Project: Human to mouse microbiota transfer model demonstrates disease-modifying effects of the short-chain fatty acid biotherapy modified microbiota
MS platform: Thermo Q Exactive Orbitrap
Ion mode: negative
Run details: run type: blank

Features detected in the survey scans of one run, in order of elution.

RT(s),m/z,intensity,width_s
457,185.0452,8.9e4,9
457,154.0507,8.7e4,6
457,534.2562,8.6e4,6
457,173.0818,8.5e4,6
457,113.0243,8.2e4,12
457,92.0654,8.2e4,9
457,197.0819,7.1e4,8
458,156.0664,1.1e5,10
458,147.0664,1.1e5,8
458,203.0562,1.1e5,4
458,125.0242,1.1e5,9
458,172.0978,8.1e4,5
458,95.0248,6.6e4,10
458,85.0292,5.3e4,7
458,144.9706,4.5e4,11
461,182.9232,4.3e4,105
461,164.0715,4.0e4,39
461,118.0409,3.5e4,76
461,146.0246,3.5e4,8
464,267.2327,4.6e4,30
465,379.8809,5.1e4,35
465,924.6714,3.3e4,18
466,273.9163,3.4e4,17
467,292.1915,4.5e4,88
467,568.8305,3.7e4,27
467,395.8539,3.4e4,11
468,100.9881,6.3e4,14
468,205.8321,4.3e4,18
468,646.7793,3.9e4,20
468,640.7777,3.8e4,15
470,207.9448,5.8e4,70
470,734.7327,3.9e4,20
470,353.8885,3.6e4,11
472,348.8853,3.7e4,14
474,341.8683,4.3e4,6
474,348.3872,3.4e4,16
474,534.8138,3.3e4,15
476,168.9992,3.3e4,7
477,278.2204,5.2e4,42
477,373.8836,4.9e4,20
477,425.8435,3.9e4,20
478,222.1579,3.7e4,91
478,372.8593,3.7e4,11
479,132.0664,3.7e4,12
479,169.9286,3.5e4,28
481,85.9993,5.3e4,29
482,699.4787,3.4e4,8
483,95.9800,1.4e5,101
483,372.2215,6.2e4,45
484,190.9433,3.5e4,16
485,644.0904,4.2e4,25
485,197.0454,3.9e4,38
485,197.1182,3.8e4,67
485,719.3514,1.0e5,23
485,602.0986,5.7e4,17
485,88.0402,5.6e4,86
485,825.3146,5.6e4,21
485,1015.2574,4.3e4,25
485,708.0629,4.0e4,22
485,170.1014,4.0e4,62
488,98.9666,1.3e5,52
488,909.2962,7.1e4,21
488,887.3147,7.1e4,24
488,288.8862,6.1e4,7
488,655.0817,4.8e4,29
488,283.1746,3.9e4,35
488,493.2813,3.9e4,64
488,759.3675,3.6e4,18
489,166.0474,1.3e5,24
489,803.3333,7.5e4,20
489,613.0911,5.3e4,20
489,865.3324,5.3e4,22
489,410.8244,4.4e4,62
489,165.0402,3.5e4,30
490,95.9854,7.2e4,82
490,720.3538,4.4e4,23
491,119.0500,4.4e4,22
492,184.9945,4.6e4,12
493,781.3527,1.2e5,24
493,168.0499,1.0e5,264
493,993.2791,4.3e4,22
493,697.0704,3.8e4,17
493,910.2983,3.6e4,29
493,144.9706,3.5e4,14
494,761.4672,4.2e4,8
494,888.3173,3.6e4,20
496,617.3928,3.4e4,22
497,333.8827,3.9e4,10
498,100.9880,6.7e4,12
499,228.1434,4.1e4,41
500,123.9885,3.3e4,67
501,414.8478,4.8e4,9
501,320.9014,5.5e4,35
501,203.8342,4.2e4,49
504,132.0565,6.2e4,9
505,353.8890,5.1e4,10
506,564.7917,4.3e4,34
506,685.7773,3.3e4,16
507,456.8324,1.3e5,173
507,481.8422,3.4e4,16
508,516.7896,3.4e4,129
510,492.8305,4.2e4,35
510,308.8833,3.3e4,19
511,662.7664,5.3e4,19
511,381.8697,4.4e4,28
511,333.8829,4.3e4,26
512,522.8050,1.2e5,149
512,386.8661,3.8e4,43
513,168.9485,5.8e4,26
513,273.9164,3.4e4,13
513,185.0452,3.4e4,58
514,478.8345,4.1e4,21
514,629.7819,4.1e4,5
514,190.0508,3.6e4,63
514,576.8025,3.5e4,24
515,526.8348,4.2e4,18
517,264.0980,4.5e4,16
517,100.9780,3.9e4,17
517,419.8718,3.8e4,31
518,377.9822,8.2e4,155
518,425.8430,5.0e4,25
518,622.7529,3.4e4,35
519,417.9747,6.3e4,48
519,665.7767,4.0e4,20
519,505.9899,3.5e4,25
519,345.3782,3.5e4,23
520,308.8828,3.8e4,16
521,545.8108,3.4e4,35
521,467.8300,3.4e4,11
521,587.7994,3.3e4,30
522,511.8098,3.7e4,14
522,520.8149,3.7e4,6
523,495.8353,4.8e4,11
524,453.8491,3.7e4,29
524,406.8693,3.5e4,21
527,309.1714,3.9e4,47
527,118.9515,3.7e4,136
528,213.1857,3.6e4,13
528,238.0518,3.3e4,6
529,220.0787,8.7e4,14
529,672.4358,7.8e4,16
529,410.0470,5.5e4,14
529,344.8547,3.8e4,100
530,200.0020,1.2e5,15
530,643.9569,1.0e5,18
530,621.9719,5.0e4,11
530,173.0454,3.6e4,36
531,516.0106,6.7e4,13
531,100.9935,4.0e4,38
531,599.9932,3.8e4,12
531,240.0671,3.5e4,14
532,472.0213,1.4e5,14
532,537.9931,1.4e5,16
532,388.0650,4.8e4,11
532,749.9202,4.8e4,18
532,120.0453,3.7e4,47
532,158.0821,3.5e4,43
533,577.9846,9.6e4,16
533,220.0837,7.2e4,12
533,683.9487,5.7e4,17
533,406.0496,3.7e4,14
534,505.9903,3.8e4,22
535,113.0355,3.7e4,18
535,223.0999,4.9e4,14
535,682.7671,3.5e4,13
536,106.0408,1.4e5,4
536,100.9968,5.3e4,22
537,715.4702,3.3e4,10
538,478.8333,3.8e4,8
538,115.0037,3.5e4,9
539,483.9463,5.8e4,42
539,584.7927,3.8e4,19
540,693.7639,3.7e4,8
541,418.3570,4.1e4,27
542,144.9708,4.0e4,9
543,478.8307,4.1e4,10
544,537.8283,3.9e4,8
545,439.8489,4.4e4,21
545,406.8681,3.9e4,9
546,238.9127,1.1e5,42
547,531.8085,4.4e4,42
547,353.8891,4.3e4,21
547,419.8706,3.5e4,25
548,154.9475,4.5e4,48
550,139.0069,6.4e4,115
550,589.9093,4.4e4,38
551,858.6999,4.0e4,19
551,292.3967,3.3e4,19
551,425.8430,6.1e4,40
552,373.8837,8.6e4,14
552,611.9530,4.5e4,142
553,659.7608,3.5e4,20
553,357.3850,3.4e4,25
553,196.9354,3.3e4,14
554,210.0797,4.2e4,22
554,1030.6362,3.5e4,29
555,668.7622,3.7e4,39
555,368.8855,3.5e4,8
556,628.7690,1.0e5,175
556,734.7321,5.9e4,47
